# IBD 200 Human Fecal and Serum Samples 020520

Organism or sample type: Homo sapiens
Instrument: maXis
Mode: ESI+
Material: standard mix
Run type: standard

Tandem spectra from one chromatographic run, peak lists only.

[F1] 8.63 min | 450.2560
- ++++ >50%: 249.103 447.289 448.295
- +++ 20-50%: 103.073 193.083 223.091 341.235 407.190 425.132 435.212 447.225

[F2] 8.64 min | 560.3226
- ++++ >50%: 557.301 557.973 558.295
- +++ 20-50%: 89.061 133.087 144.075 232.127 249.160 344.176 347.269 501.730 526.422 535.000 556.954 557.639

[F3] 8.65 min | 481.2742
- ++++ >50%: 479.245
- +++ 20-50%: 291.122 479.746
- ++ 5-20%: 120.989 207.060 423.204

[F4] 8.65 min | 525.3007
- ++++ >50%: 522.595
- +++ 20-50%: 523.260 523.600
- ++ 5-20%: 89.058 133.009 223.088 233.071 249.154 463.264 481.260 494.764 522.261 523.760

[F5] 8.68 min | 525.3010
- ++++ >50%: 522.593 523.270
- +++ 20-50%: 350.272 481.249 494.266 523.601
- ++ 5-20%: 87.048 89.062 177.115 224.137 233.140 360.277 507.415 509.422 523.233

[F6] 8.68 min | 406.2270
- ++++ >50%: 391.189
- +++ 20-50%: 97.101 193.087 198.093 284.278 349.197 359.783 360.282 360.316 381.183

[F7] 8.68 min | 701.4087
- ++++ >50%: 124.079 133.087 144.077 146.095 177.111 699.357
- +++ 20-50%: 73.028 89.057 102.067 166.090 188.105 221.127 265.159 371.192 523.409 612.827 626.335 670.368

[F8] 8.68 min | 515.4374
- ++++ >50%: 350.275 359.282 368.283 513.274 513.619
- +++ 20-50%: 359.778 360.286 368.788
- ++ 5-20%: 133.085 166.091 177.109 188.100 265.142 267.118 350.769 419.282 512.504 513.516

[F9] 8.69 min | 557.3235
- ++++ >50%: 133.084 355.065 371.097 554.292 555.292
- +++ 20-50%: 89.061 102.067 151.068 177.113 190.038 223.062 287.157 295.152 299.061 447.738 454.219 555.374 555.812

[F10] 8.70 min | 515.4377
- ++++ >50%: 350.274 359.276 359.780 368.283 368.786 513.269 513.609
- +++ 20-50%: 144.076 197.077 203.144 207.054 350.774 360.279 463.861 491.270 512.277 512.494
- ++ 5-20%: 221.151

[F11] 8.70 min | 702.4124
- ++++ >50%: 124.081 131.072 133.086 177.116 232.126 699.378 700.372
- +++ 20-50%: 89.060 144.077 166.089 168.109 210.119 221.116 254.140 643.578 670.881 698.874 699.848

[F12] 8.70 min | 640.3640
- ++++ >50%: 391.303
- +++ 20-50%: 144.076 177.116 188.102 569.310 625.570 638.619
- ++ 5-20%: 89.059 102.071 121.012 124.089 166.090 221.118 232.127 243.147 392.312 604.324 626.573

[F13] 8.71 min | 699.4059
- ++++ >50%: 133.086 144.078 166.089 177.110 232.128
- +++ 20-50%: 80.054 87.043 89.060 117.091 124.081 131.068 168.106 190.122 199.124 206.772 254.141 265.137 279.818

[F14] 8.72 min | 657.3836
- ++++ >50%: 89.059 655.343
- +++ 20-50%: 133.086 166.092 210.121 654.342
- ++ 5-20%: 80.055 177.107 233.068 254.140 265.146 298.168 314.219 424.870 647.355 654.690 655.112 655.651

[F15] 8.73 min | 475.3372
- ++++ >50%: 472.255 472.764 473.318
- +++ 20-50%: 153.004 163.091 251.043 363.171 442.218 473.191 473.255 473.402
- ++ 5-20%: 311.213

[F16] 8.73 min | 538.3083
- ++++ >50%: 350.275 359.276 359.775 368.284 368.787
- +++ 20-50%: 188.103 237.109 341.271 352.269 355.066 360.284 371.098 475.199 535.229 535.278 536.275 536.619
- ++ 5-20%: 535.380

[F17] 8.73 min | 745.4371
- ++++ >50%: 133.087 134.090 144.075 188.104 280.151 743.395
- +++ 20-50%: 89.060 158.067 166.089 287.141 309.190 375.201 397.705 543.122 568.321 649.853 714.403 742.403

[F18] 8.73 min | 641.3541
- ++++ >50%: 89.060 133.085 166.089 391.304 625.570 638.607
- +++ 20-50%: 124.081 144.078 171.018 188.101 210.114 221.134 232.127 373.286 386.189 392.309 393.312 639.339

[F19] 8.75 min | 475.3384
- ++++ >50%: 472.256
- +++ 20-50%: 472.756 473.125 473.196 473.313
- ++ 5-20%: 90.978 166.993 249.152 292.707 417.208 473.285

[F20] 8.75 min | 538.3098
- ++++ >50%: 350.277 359.278 359.782 368.282 368.789 536.263
- +++ 20-50%: 133.083 166.093 350.778 351.286 355.065 360.281 481.266 535.258 536.607
- ++ 5-20%: 95.047 354.816 479.240

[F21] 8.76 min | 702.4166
- ++++ >50%: 89.060 133.085 177.114 210.115 254.142 699.374
- +++ 20-50%: 166.089 188.102 193.110 212.134 232.128 236.127 265.150 265.167 643.585 698.720 700.354 700.880

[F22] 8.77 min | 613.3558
- ++++ >50%: 610.341 611.327
- +++ 20-50%: 89.060 133.087
- ++ 5-20%: 87.042 144.077 146.091 166.087 182.091 188.105 278.890 323.146 457.222 582.327 582.828 609.344 610.659 610.992

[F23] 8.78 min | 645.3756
- ++++ >50%: 391.304 643.583
- +++ 20-50%: 133.087 625.576
- ++ 5-20%: 87.045 89.061 121.011 144.077 146.091 166.087 177.111 188.110 210.116 254.140 392.305 393.301 642.332 643.325

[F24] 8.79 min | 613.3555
- ++++ >50%: 610.341
- +++ 20-50%: 610.833 611.339
- ++ 5-20%: 89.061 121.015 122.063 133.088 144.079 177.109 188.108 210.120 228.985 300.089 466.239 582.313 587.320 598.296 610.975

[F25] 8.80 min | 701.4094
- ++++ >50%: 133.086 146.095 177.111
- +++ 20-50%: 89.061 124.080 144.080 178.998 254.143 268.151 277.126 334.051 536.923 613.332 671.388 698.687 699.331 699.368 699.426

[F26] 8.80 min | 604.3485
- ++++ >50%: 124.080 601.325 601.480 601.671 602.000
- +++ 20-50%: 73.030 89.057 133.084 144.077 166.086 221.136 589.081 602.325 602.490
- ++ 5-20%: 73.067 293.160 601.435 602.438

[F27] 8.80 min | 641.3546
- ++++ >50%: 121.013 133.085 373.297 391.303
- +++ 20-50%: 89.061 137.009 153.001 166.088 171.012 283.263 311.295
- ++ 5-20%: 155.018 177.116 188.102 428.231 570.313 625.568 638.593

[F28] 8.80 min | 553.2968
- ++++ >50%: 550.624
- +++ 20-50%: 177.112 223.061 237.110 282.054 285.007 299.059 337.119 359.295 550.278 551.240 551.291 551.631

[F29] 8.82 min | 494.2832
- ++++ >50%: 491.316 492.256
- +++ 20-50%: 123.044 153.048 223.089 408.888 435.205 491.228 492.324

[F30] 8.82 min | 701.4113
- ++++ >50%: 89.060 144.076 699.382
- +++ 20-50%: 102.067 111.119 133.085 166.090 188.105 210.115 253.139 259.087 265.146 321.825 390.204 615.507 698.358 699.046 699.878
